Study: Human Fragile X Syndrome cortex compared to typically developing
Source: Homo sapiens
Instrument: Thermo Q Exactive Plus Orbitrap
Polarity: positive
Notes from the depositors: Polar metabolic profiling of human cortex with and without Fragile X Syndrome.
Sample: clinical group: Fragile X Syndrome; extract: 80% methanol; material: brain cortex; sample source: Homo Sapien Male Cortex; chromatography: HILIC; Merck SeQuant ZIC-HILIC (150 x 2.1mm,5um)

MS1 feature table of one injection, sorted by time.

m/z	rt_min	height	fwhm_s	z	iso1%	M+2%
97.040	3.20	4.6e4	6	-	-	-
276.089	3.20	4.2e4	9	-	-	-
260.193	3.20	4.1e4	32	-	-	-
158.154	3.22	5.8e5	158	-	-	-
205.064	3.22	3.8e5	52	1	13	-
103.956	3.22	3.4e5	7	-	-	-
168.069	3.22	2.2e5	6	-	-	-
148.097	3.22	1.3e5	32	-	-	-
244.154	3.22	1.1e5	45	-	-	-
278.248	3.22	4.4e4	42	-	-	-
136.084	3.22	4.1e4	26	-	-	-
186.222	3.22	3.8e4	12	-	-	-
131.016	3.25	1.4e5	23	-	-	-
251.090	3.25	8.5e4	22	-	-	-
218.096	3.25	6.4e4	16	-	-	-
934.510	3.25	5.8e4	35	-	-	-
354.213	3.25	4.9e4	13	-	-	-
126.055	3.25	4.9e4	45	-	-	-
193.108	3.25	4.2e4	10	-	-	-
162.058	3.25	3.2e4	9	-	-	-
188.092	3.25	3.1e4	6	-	-	-
284.331	3.27	4.7e5	91	-	-	-
312.362	3.27	8.4e4	64	-	-	-
461.180	3.27	7.5e4	12	-	-	-
236.095	3.27	7.2e4	41	-	-	-
105.070	3.27	5.3e4	67	-	-	-
137.025	3.27	3.8e4	36	-	-	-
85.051	3.27	3.7e4	46	-	-	-
185.092	3.29	8.3e4	25	-	-	-
202.053	3.29	6.3e4	30	-	-	-
133.086	3.29	5.2e4	28	-	-	-
251.070	3.29	5.2e4	7	-	-	-
198.112	3.29	5.0e4	33	-	-	-
118.082	3.29	4.7e4	23	-	-	-
140.107	3.29	4.2e4	22	-	-	-
195.088	3.29	4.1e4	16	-	-	-
151.087	3.29	3.8e4	13	-	-	-
119.086	3.32	4.3e5	12	-	-	-
152.054	3.32	5.8e4	28	-	-	-
255.131	3.32	5.3e4	41	-	-	-
254.160	3.32	3.8e4	20	-	-	-
146.980	3.34	6.1e5	9	-	-	-
102.038	3.34	2.4e5	28	-	-	-
128.954	3.34	1.1e5	52	-	-	-
404.142	3.34	7.9e4	36	-	-	-
257.149	3.34	4.0e4	35	-	-	-
85.011	3.37	2.0e5	29	-	-	-
223.107	3.37	1.8e5	38	-	-	-
99.044	3.37	5.9e4	26	-	-	-
95.050	3.37	3.2e4	16	-	-	-
232.027	3.39	2.8e5	16	-	-	-
210.135	3.39	2.1e5	26	-	-	-
373.321	3.39	8.9e4	159	-	-	-
286.958	3.39	7.2e4	94	-	-	-
144.927	3.39	7.0e4	61	-	-	-
115.050	3.39	7.0e4	19	-	-	-
324.216	3.39	4.9e4	57	-	-	-
152.107	3.39	4.9e4	22	-	-	-
249.090	3.39	4.5e4	38	-	-	-
207.123	3.39	4.2e4	20	-	-	-
427.218	3.39	4.0e4	19	-	-	-
116.053	3.39	3.6e4	15	-	-	-
234.134	3.39	3.5e4	20	-	-	-
558.561	3.42	5.1e5	6	1	52	-
530.529	3.42	4.5e5	6	1	40	-
119.086	3.42	4.5e5	12	-	-	-
176.037	3.42	4.4e5	64	1	8	-
216.157	3.42	2.8e5	7	-	-	-
243.185	3.42	2.7e5	7	-	-	-
264.268	3.42	2.6e5	10	-	-	-
292.300	3.42	2.2e5	9	-	-	-
200.201	3.42	1.7e5	72	-	-	-
281.149	3.42	1.6e5	57	-	-	-
435.167	3.42	1.6e5	7	-	-	-
576.571	3.42	1.4e5	7	-	-	-
229.170	3.42	1.0e5	13	-	-	-
409.271	3.42	8.7e4	22	-	-	-
202.064	3.42	5.7e4	16	-	-	-
354.409	3.42	5.5e4	45	-	-	-
270.315	3.42	5.1e4	41	-	-	-
138.091	3.42	4.9e4	16	-	-	-
202.123	3.42	4.6e4	10	-	-	-
187.096	3.42	4.6e4	22	-	-	-
212.164	3.42	4.2e4	12	-	-	-
229.235	3.42	3.9e4	12	-	-	-
341.397	3.42	3.7e4	20	-	-	-
182.009	3.42	3.3e4	13	-	-	-
167.081	3.42	3.3e4	16	-	-	-
168.138	3.42	3.2e4	19	-	-	-
263.139	3.44	9.1e4	71	-	-	-
186.076	3.44	7.6e4	52	-	-	-
212.106	3.44	5.4e4	48	-	-	-
254.121	3.44	5.1e4	51	-	-	-
226.082	3.44	3.7e4	13	-	-	-
420.116	3.44	3.4e4	17	-	-	-
231.054	3.46	3.0e5	17	-	-	-
204.087	3.46	9.5e4	33	-	-	-
933.506	3.46	7.7e4	70	-	-	-
219.174	3.46	6.0e4	81	-	-	-
103.039	3.46	4.1e4	10	-	-	-
320.181	3.46	3.9e4	9	-	-	-
155.107	3.46	3.2e4	9	-	-	-
134.071	3.46	3.1e4	12	-	-	-
204.123	3.49	8.7e4	51	-	-	-
138.055	3.49	8.2e4	45	-	-	-
210.079	3.49	8.0e4	42	-	-	-
223.096	3.49	4.4e4	20	-	-	-
222.112	3.49	4.4e4	15	-	-	-
180.067	3.49	3.0e4	13	-	-	-
147.076	3.51	6.4e4	68	-	-	-
140.082	3.54	3.3e4	6	-	-	-
134.081	3.56	1.4e5	32	-	-	-
160.097	3.56	9.4e4	87	-	-	-
154.123	3.56	6.7e4	57	-	-	-
378.148	3.56	6.2e4	33	-	-	-
200.038	3.56	3.9e4	26	-	-	-
171.142	3.56	3.4e4	28	-	-	-
154.061	3.59	4.1e5	29	-	-	-
120.089	3.59	5.3e4	46	-	-	-
106.087	3.61	1.0e5	25	-	-	-
212.087	3.61	8.7e4	62	-	-	-
286.103	3.63	1.4e5	29	-	-	-
195.076	3.63	7.4e4	35	-	-	-
127.123	3.63	7.2e4	48	-	-	-
182.190	3.63	7.0e4	26	-	-	-
229.235	3.63	3.2e4	9	-	-	-
234.153	3.66	8.0e4	57	-	-	-
303.145	3.66	6.6e4	48	-	-	-
120.045	3.66	4.7e4	12	-	-	-
389.345	3.66	4.1e4	20	-	-	-
186.222	3.66	3.8e4	16	-	-	-
121.040	3.68	2.4e5	32	-	-	-
428.275	3.68	8.2e4	114	-	-	-
126.091	3.68	6.8e4	83	-	-	-
180.138	3.68	5.3e4	42	-	-	-
185.128	3.68	5.1e4	32	-	-	-
166.097	3.68	4.4e4	15	-	-	-
237.196	3.68	4.1e4	23	-	-	-
147.080	3.68	3.6e4	15	-	-	-
155.064	3.68	3.5e4	10	-	-	-
226.053	3.68	3.3e4	10	-	-	-
152.071	3.71	5.8e5	25	-	-	-
399.127	3.71	6.4e4	35	-	-	-
576.570	3.71	4.9e4	13	-	-	-
212.164	3.71	3.3e4	10	-	-	-
134.060	3.73	1.5e5	25	-	-	-
145.061	3.73	9.1e4	23	-	-	-
218.084	3.73	5.5e4	52	-	-	-
129.066	3.73	4.6e4	23	-	-	-
199.169	3.73	4.1e4	35	-	-	-
251.070	3.73	3.8e4	12	-	-	-
377.145	3.75	3.0e5	35	-	-	-
284.197	3.75	1.8e5	78	-	-	-
139.050	3.75	1.8e5	36	-	-	-
113.071	3.75	9.1e4	88	-	-	-
357.213	3.75	8.6e4	91	-	-	-
188.129	3.75	7.5e4	162	-	-	-
159.076	3.75	7.4e4	22	-	-	-
175.131	3.75	5.7e4	78	-	-	-
278.038	3.78	1.4e5	10	-	-	-
283.103	3.78	1.2e5	32	-	-	-
230.248	3.78	1.1e5	57	-	-	-
191.085	3.78	9.0e4	20	-	-	-
280.263	3.78	4.7e4	19	-	-	-
346.063	3.78	4.7e4	29	-	-	-
217.118	3.78	4.3e4	20	-	-	-
240.102	3.80	1.8e5	29	-	-	-
294.144	3.80	1.3e5	67	-	-	-
124.039	3.80	6.2e4	55	-	-	-
76.076	3.80	5.0e4	23	-	-	-
103.055	3.80	3.6e4	16	-	-	-
339.264	3.83	4.9e4	29	-	-	-
166.123	3.83	4.7e4	19	-	-	-
179.120	3.83	3.5e4	9	-	-	-
145.097	3.83	3.4e4	22	-	-	-
183.186	3.85	2.1e5	20	-	-	-
242.113	3.85	1.8e5	67	-	-	-
143.081	3.85	1.0e5	42	-	-	-
120.102	3.85	6.8e4	83	-	-	-
165.139	3.85	5.1e4	57	-	-	-
188.071	3.85	4.9e4	19	-	-	-
122.060	3.85	4.8e4	22	-	-	-
251.200	3.85	4.8e4	57	-	-	-
167.081	3.85	4.8e4	28	-	-	-
118.091	3.85	4.5e4	17	-	-	-
139.075	3.85	4.1e4	16	-	-	-
88.022	3.88	5.2e5	162	-	-	-
72.081	3.88	4.9e5	57	-	-	-
150.055	3.88	4.8e5	22	-	-	-
312.130	3.88	4.5e5	32	1	13	-
168.065	3.88	4.4e5	20	1	13	-
172.112	3.88	4.1e5	10	-	-	-
103.956	3.88	2.9e5	6	-	-	-
558.560	3.88	2.8e5	10	1	31	-
74.072	3.88	2.8e5	10	-	-	-
114.128	3.88	2.5e5	6	-	-	-
530.529	3.88	2.0e5	9	1	39	-
216.157	3.88	1.9e5	12	-	-	-
137.107	3.88	1.6e5	12	-	-	-
188.037	3.88	1.4e5	38	-	-	-
105.954	3.88	1.4e5	20	-	-	-
200.143	3.88	1.3e5	28	-	-	-
143.118	3.88	1.2e5	13	-	-	-
169.134	3.88	1.1e5	26	-	-	-
129.139	3.88	9.6e4	54	-	-	-
409.271	3.88	8.8e4	13	-	-	-
133.076	3.88	8.1e4	22	-	-	-
393.297	3.88	8.1e4	16	-	-	-
73.077	3.88	8.0e4	38	-	-	-
112.087	3.88	7.7e4	48	-	-	-
183.095	3.88	6.9e4	42	-	-	-
109.076	3.88	6.5e4	73	-	-	-
129.048	3.88	6.5e4	38	-	-	-
118.082	3.88	5.3e4	43	-	-	-
188.107	3.88	5.2e4	17	-	-	-
151.087	3.88	5.0e4	22	-	-	-
123.092	3.88	4.7e4	36	-	-	-
138.091	3.88	4.5e4	16	-	-	-
209.107	3.88	4.0e4	26	-	-	-
241.093	3.90	7.5e4	25	-	-	-
105.074	3.90	6.4e4	32	-	-	-
275.100	3.90	5.9e4	30	-	-	-
521.315	3.90	5.4e4	70	-	-	-
253.216	3.90	5.4e4	51	-	-	-
210.112	3.90	5.0e4	73	-	-	-
152.107	3.90	4.3e4	15	-	-	-
75.056	3.90	3.7e4	13	-	-	-
253.118	3.92	3.6e5	64	-	-	-
180.088	3.92	2.9e5	33	-	-	-
247.144	3.92	1.0e5	22	-	-	-
194.048	3.92	7.9e4	38	-	-	-
254.160	3.92	4.7e4	25	-	-	-
193.095	3.95	6.9e4	58	-	-	-
246.133	3.95	4.6e4	31	-	-	-
134.118	3.95	4.6e4	13	-	-	-
79.022	3.95	4.0e4	9	-	-	-
184.081	3.97	2.2e5	346	-	-	-
365.207	3.97	1.0e5	135	-	-	-
212.084	3.97	9.1e4	62	-	-	-
261.121	3.97	8.3e4	52	-	-	-
118.123	3.97	7.4e4	64	-	-	-
290.171	3.97	7.3e4	58	-	-	-
178.115	3.97	5.6e4	33	-	-	-
420.331	3.97	4.8e4	54	-	-	-
252.048	3.97	4.2e4	25	-	-	-
221.095	4.00	1.4e5	42	-	-	-
288.159	4.00	1.2e5	29	-	-	-
211.105	4.00	1.1e5	30	-	-	-
217.064	4.00	1.1e5	46	-	-	-
120.066	4.00	8.6e4	38	-	-	-
188.092	4.00	8.2e4	51	-	-	-
208.097	4.00	7.4e4	25	-	-	-
213.123	4.00	6.1e4	84	-	-	-
101.035	4.00	5.6e4	14	-	-	-
81.070	4.00	4.9e4	19	-	-	-
113.035	4.02	6.1e5	17	-	-	-
268.118	4.02	9.2e4	14	-	-	-
156.998	4.02	9.2e4	22	-	-	-
83.086	4.02	8.0e4	145	-	-	-
162.058	4.02	6.0e4	33	-	-	-
105.954	4.04	4.0e5	6	-	-	-
209.102	4.04	3.3e5	68	-	-	-
235.074	4.04	2.9e5	49	-	-	-
243.185	4.04	2.6e5	9	-	-	-
220.137	4.04	1.2e5	33	-	-	-
278.038	4.04	1.1e5	13	-	-	-
290.074	4.04	1.1e5	7	-	-	-
338.341	4.04	6.9e4	77	-	-	-
163.096	4.04	6.4e4	62	-	-	-
504.264	4.04	6.2e4	25	-	-	-
314.088	4.04	4.0e4	17	-	-	-
119.086	4.07	4.6e5	10	-	-	-
172.112	4.07	2.2e5	13	-	-	-
241.116	4.07	1.4e5	38	-	-	-
180.069	4.07	1.0e5	20	-	-	-
136.076	4.07	9.9e4	41	-	-	-
268.084	4.07	6.3e4	10	-	-	-
229.170	4.07	5.9e4	7	-	-	-
323.106	4.07	5.8e4	67	-	-	-
101.116	4.07	5.0e4	67	-	-	-
383.228	4.07	3.4e4	17	-	-	-
186.222	4.07	3.3e4	12	-	-	-
298.116	4.07	3.1e4	13	-	-	-
114.092	4.09	6.0e5	7	-	-	-
284.961	4.09	1.0e5	71	-	-	-
119.049	4.09	9.1e4	61	-	-	-
277.199	4.09	9.1e4	155	-	-	-
213.138	4.09	8.6e4	38	-	-	-
215.094	4.09	6.4e4	74	-	-	-
185.128	4.09	5.3e4	9	-	-	-
245.118	4.09	5.3e4	6	-	-	-
170.093	4.09	4.0e4	13	-	-	-
254.102	4.12	1.9e5	36	-	-	-
423.260	4.12	1.4e5	90	-	-	-
261.164	4.12	1.2e5	42	-	-	-
268.092	4.12	9.2e4	16	-	-	-
383.217	4.12	8.0e4	77	-	-	-
294.100	4.12	6.6e4	26	-	-	-
178.116	4.12	5.9e4	12	-	-	-
313.085	4.14	2.5e5	38	-	-	-
479.191	4.14	1.8e5	25	1	19	-
286.176	4.14	1.2e5	67	-	-	-
439.193	4.14	7.8e4	22	-	-	-
400.244	4.14	7.6e4	73	-	-	-
197.128	4.14	6.0e4	25	-	-	-
156.138	4.14	5.9e4	84	-	-	-
222.116	4.14	5.7e4	32	-	-	-
371.081	4.14	3.8e4	19	-	-	-
90.092	4.17	2.3e5	84	-	-	-
286.139	4.17	1.6e5	36	-	-	-
233.067	4.17	1.0e5	19	-	-	-
280.129	4.17	9.7e4	41	-	-	-
316.284	4.17	7.7e4	83	-	-	-
191.164	4.17	6.4e4	87	-	-	-
183.101	4.17	5.5e4	61	-	-	-
182.190	4.17	5.4e4	9	-	-	-
128.143	4.17	4.4e4	10	-	-	-
114.091	4.19	6.1e5	17	-	-	-
273.059	4.19	4.1e5	25	-	-	-
236.091	4.19	1.9e5	30	-	-	-
179.056	4.19	1.9e5	35	-	-	-
240.086	4.19	1.2e5	23	-	-	-
355.051	4.19	7.2e4	20	-	-	-
295.069	4.19	6.1e4	29	-	-	-
185.100	4.19	6.1e4	27	-	-	-
343.197	4.19	5.9e4	46	-	-	-
220.103	4.19	5.7e4	14	-	-	-
214.144	4.19	5.2e4	32	-	-	-
284.160	4.19	5.1e4	25	-	-	-
132.048	4.19	4.2e4	12	-	-	-
116.053	4.19	3.9e4	16	-	-	-
339.264	4.19	3.7e4	16	-	-	-
179.053	4.19	3.6e4	9	-	-	-
119.090	4.21	3.7e5	178	-	-	-
269.101	4.21	2.8e5	29	-	-	-
289.033	4.21	2.2e5	25	-	-	-
161.046	4.21	9.2e4	33	-	-	-
138.043	4.21	8.7e4	22	-	-	-
135.025	4.21	7.7e4	22	-	-	-
140.071	4.21	6.9e4	78	-	-	-
178.131	4.21	6.6e4	20	-	-	-
172.133	4.21	6.2e4	77	-	-	-
469.203	4.21	6.1e4	17	-	-	-
507.183	4.21	5.1e4	6	-	-	-
92.058	4.21	4.7e4	19	-	-	-
149.020	4.21	4.1e4	16	-	-	-
257.149	4.21	4.1e4	20	-	-	-
169.097	4.24	3.1e5	25	1	16	-
125.071	4.24	2.8e5	35	-	-	-
296.135	4.24	2.1e5	17	-	-	-
324.091	4.24	1.3e5	16	-	-	-
372.077	4.24	1.2e5	22	-	-	-
289.121	4.24	1.1e5	51	-	-	-
97.029	4.24	5.4e4	10	-	-	-
354.140	4.24	5.3e4	17	-	-	-
268.123	4.24	5.0e4	16	-	-	-
115.070	4.26	6.0e5	6	-	-	-
212.103	4.26	5.1e5	54	1	9	-
72.081	4.26	4.8e5	23	-	-	-
124.076	4.26	8.3e4	61	-	-	-
513.218	4.26	7.4e4	14	-	-	-
276.134	4.26	5.3e4	30	-	-	-
274.062	4.26	5.1e4	23	-	-	-
222.122	4.29	2.4e5	30	-	-	-
70.066	4.29	2.2e5	123	-	-	-
187.108	4.29	1.7e5	23	-	-	-
81.045	4.29	1.5e5	23	-	-	-
162.076	4.29	9.3e4	39	-	-	-
320.181	4.29	8.6e4	39	-	-	-
140.011	4.29	8.4e4	88	-	-	-
919.490	4.29	6.7e4	57	-	-	-
180.102	4.29	6.6e4	64	-	-	-
252.074	4.29	6.5e4	14	-	-	-
312.191	4.29	5.8e4	69	-	-	-
149.046	4.29	5.5e4	20	-	-	-
173.128	4.29	5.1e4	29	-	-	-
179.130	4.29	4.1e4	13	-	-	-
138.049	4.31	2.8e5	20	-	-	-
112.051	4.31	2.8e5	22	-	-	-
114.037	4.31	2.5e5	42	-	-	-
247.111	4.31	2.1e5	16	-	-	-
88.040	4.31	2.0e5	23	-	-	-
258.110	4.31	1.8e5	22	-	-	-
180.049	4.31	1.4e5	35	-	-	-
251.106	4.31	1.2e5	29	-	-	-
99.056	4.31	8.8e4	27	-	-	-
124.112	4.31	5.8e4	84	-	-	-
498.205	4.31	5.5e4	6	-	-	-
95.050	4.31	5.1e4	13	-	-	-
158.027	4.31	4.3e4	17	-	-	-
184.097	4.33	5.6e5	38	-	-	-
229.064	4.33	4.3e5	33	-	-	-
115.063	4.33	4.2e5	6	-	-	-
227.102	4.33	1.4e5	52	-	-	-
102.038	4.33	1.2e5	26	-	-	-
112.095	4.33	9.9e4	12	-	-	-
100.022	4.33	9.2e4	30	-	-	-
174.112	4.33	7.2e4	33	-	-	-
162.038	4.33	6.1e4	39	-	-	-
150.038	4.33	5.3e4	20	-	-	-
